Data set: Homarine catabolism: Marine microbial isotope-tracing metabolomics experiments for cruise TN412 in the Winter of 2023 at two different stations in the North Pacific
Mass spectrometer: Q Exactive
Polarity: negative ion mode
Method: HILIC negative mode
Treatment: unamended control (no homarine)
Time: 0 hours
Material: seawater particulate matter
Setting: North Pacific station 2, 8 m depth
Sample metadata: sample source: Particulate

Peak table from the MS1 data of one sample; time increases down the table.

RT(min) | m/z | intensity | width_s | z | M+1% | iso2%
12.26 | 73.016 | 5.1e4 | 57 | - | - | -
12.27 | 352.894 | 4.9e4 | 38 | - | - | -
12.27 | 71.013 | 4.6e4 | 18 | - | - | -
12.30 | 213.074 | 1.5e5 | 16 | - | - | -
12.30 | 188.954 | 4.4e4 | 36 | - | - | -
12.32 | 134.071 | 1.2e5 | 37 | - | - | -
12.32 | 161.082 | 1.1e5 | 28 | - | - | -
12.32 | 346.056 | 1.0e5 | 17 | - | - | -
12.32 | 115.014 | 4.4e4 | 41 | - | - | -
12.33 | 82.029 | 4.5e5 | 35 | - | - | -
12.33 | 66.008 | 4.3e5 | 20 | - | - | -
12.33 | 110.035 | 3.0e5 | 35 | - | - | -
12.33 | 135.030 | 9.2e4 | 15 | - | - | -
12.33 | 84.044 | 5.8e4 | 39 | - | - | -
12.33 | 199.073 | 5.7e4 | 32 | - | - | -
12.33 | 176.057 | 5.3e4 | 46 | - | - | -
12.33 | 243.100 | 5.0e4 | 9 | - | - | -
12.33 | 132.019 | 4.8e4 | 14 | - | - | -
12.33 | 237.089 | 4.7e4 | 18 | - | - | -
12.33 | 149.082 | 4.6e4 | 9 | - | - | -
12.33 | 97.003 | 4.5e4 | 32 | - | - | -
12.33 | 116.034 | 4.1e4 | 17 | - | - | -
12.33 | 229.084 | 4.0e4 | 31 | - | - | -
12.35 | 130.040 | 4.7e5 | 86 | - | - | -
12.35 | 97.040 | 2.1e5 | 51 | - | - | -
12.35 | 96.056 | 1.9e5 | 35 | - | - | -
12.35 | 146.071 | 1.5e5 | 53 | - | - | -
12.35 | 210.078 | 8.2e4 | 30 | - | - | -
12.35 | 117.020 | 8.1e4 | 25 | - | - | -
12.35 | 142.040 | 7.7e4 | 11 | - | - | -
12.35 | 204.089 | 7.1e4 | 11 | - | - | -
12.35 | 242.105 | 4.9e4 | 9 | - | - | -
12.35 | 378.873 | 4.1e4 | 9 | - | - | -
12.37 | 104.034 | 1.8e5 | 11 | - | - | -
12.37 | 199.062 | 4.8e4 | 47 | - | - | -
12.38 | 191.057 | 6.0e4 | 37 | - | - | -
12.40 | 262.908 | 6.9e4 | 63 | - | - | -
12.40 | 141.066 | 4.9e4 | 21 | - | - | -
12.40 | 168.041 | 4.5e4 | 9 | - | - | -
12.41 | 288.887 | 4.8e4 | 13 | - | - | -
12.43 | 86.024 | 2.3e5 | 90 | - | - | -
12.43 | 200.094 | 8.3e4 | 42 | - | - | -
12.43 | 122.071 | 4.9e4 | 36 | - | - | -
12.43 | 178.073 | 4.5e4 | 14 | - | - | -
12.44 | 146.054 | 5.7e4 | 34 | - | - | -
12.46 | 74.024 | 2.8e5 | 18 | - | - | -
12.48 | 138.030 | 8.4e4 | 7 | - | - | -
12.48 | 92.032 | 7.6e4 | 34 | - | - | -
12.49 | 214.048 | 2.1e5 | 11 | - | - | -
12.49 | 188.057 | 9.6e4 | 9 | - | - | -
12.49 | 88.003 | 5.6e4 | 39 | - | - | -
12.51 | 214.933 | 4.5e4 | 6 | - | - | -
12.51 | 211.073 | 4.1e4 | 24 | - | - | -
12.54 | 61.036 | 5.5e4 | 21 | - | - | -
12.55 | 158.035 | 6.0e4 | 55 | - | - | -
12.55 | 180.077 | 5.2e4 | 48 | - | - | -
12.55 | 272.054 | 5.0e4 | 9 | - | - | -
12.55 | 126.030 | 4.8e4 | 16 | - | - | -
12.55 | 211.912 | 4.5e4 | 9 | - | - | -
12.57 | 122.035 | 4.7e5 | 19 | - | - | -
12.57 | 133.051 | 4.4e5 | 41 | - | - | -
12.57 | 123.055 | 3.6e5 | 39 | - | - | -
12.57 | 90.009 | 3.1e5 | 51 | - | - | -
12.57 | 147.067 | 2.8e5 | 42 | - | - | -
12.57 | 162.067 | 2.8e5 | 35 | - | - | -
12.57 | 186.078 | 2.4e5 | 35 | - | - | -
12.57 | 144.056 | 2.0e5 | 53 | - | - | -
12.57 | 190.073 | 1.4e5 | 50 | - | - | -
12.57 | 173.046 | 1.3e5 | 36 | - | - | -
12.57 | 162.078 | 9.5e4 | 35 | - | - | -
12.57 | 120.019 | 8.2e4 | 20 | - | - | -
12.57 | 183.067 | 7.7e4 | 5 | - | - | -
12.57 | 203.093 | 6.8e4 | 47 | - | - | -
12.57 | 112.039 | 6.2e4 | 23 | - | - | -
12.57 | 87.019 | 5.6e4 | 39 | - | - | -
12.57 | 131.043 | 5.4e4 | 31 | - | - | -
12.57 | 149.054 | 5.1e4 | 49 | - | - | -
12.57 | 164.065 | 4.8e4 | 30 | - | - | -
12.57 | 93.028 | 4.3e4 | 35 | - | - | -
12.59 | 241.996 | 4.6e4 | 11 | - | - | -
12.60 | 76.969 | 3.5e5 | 62 | - | - | -
12.60 | 331.983 | 5.9e4 | 12 | - | - | -
12.60 | 313.985 | 4.5e4 | 10 | - | - | -
12.62 | 141.001 | 9.2e4 | 69 | - | - | -
12.62 | 291.990 | 7.0e4 | 15 | - | - | -
12.62 | 337.051 | 4.3e4 | 7 | - | - | -
12.62 | 212.018 | 4.3e4 | 43 | - | - | -
12.63 | 186.025 | 1.9e5 | 10 | - | - | -
12.63 | 208.020 | 1.5e5 | 13 | - | - | -
12.63 | 226.018 | 1.4e5 | 10 | - | - | -
12.63 | 202.003 | 1.1e5 | 11 | - | - | -
12.63 | 315.081 | 9.5e4 | 6 | - | - | -
12.63 | 337.063 | 6.8e4 | 8 | - | - | -
12.63 | 123.067 | 4.5e4 | 19 | - | - | -
12.63 | 377.043 | 4.3e4 | 5 | - | - | -
12.65 | 273.992 | 9.0e4 | 13 | - | - | -
12.66 | 136.051 | 4.7e5 | 14 | - | - | -
12.66 | 108.019 | 2.4e5 | 14 | - | - | -
12.66 | 359.045 | 6.0e4 | 8 | - | - | -
12.68 | 80.011 | 2.2e5 | 4 | - | - | -
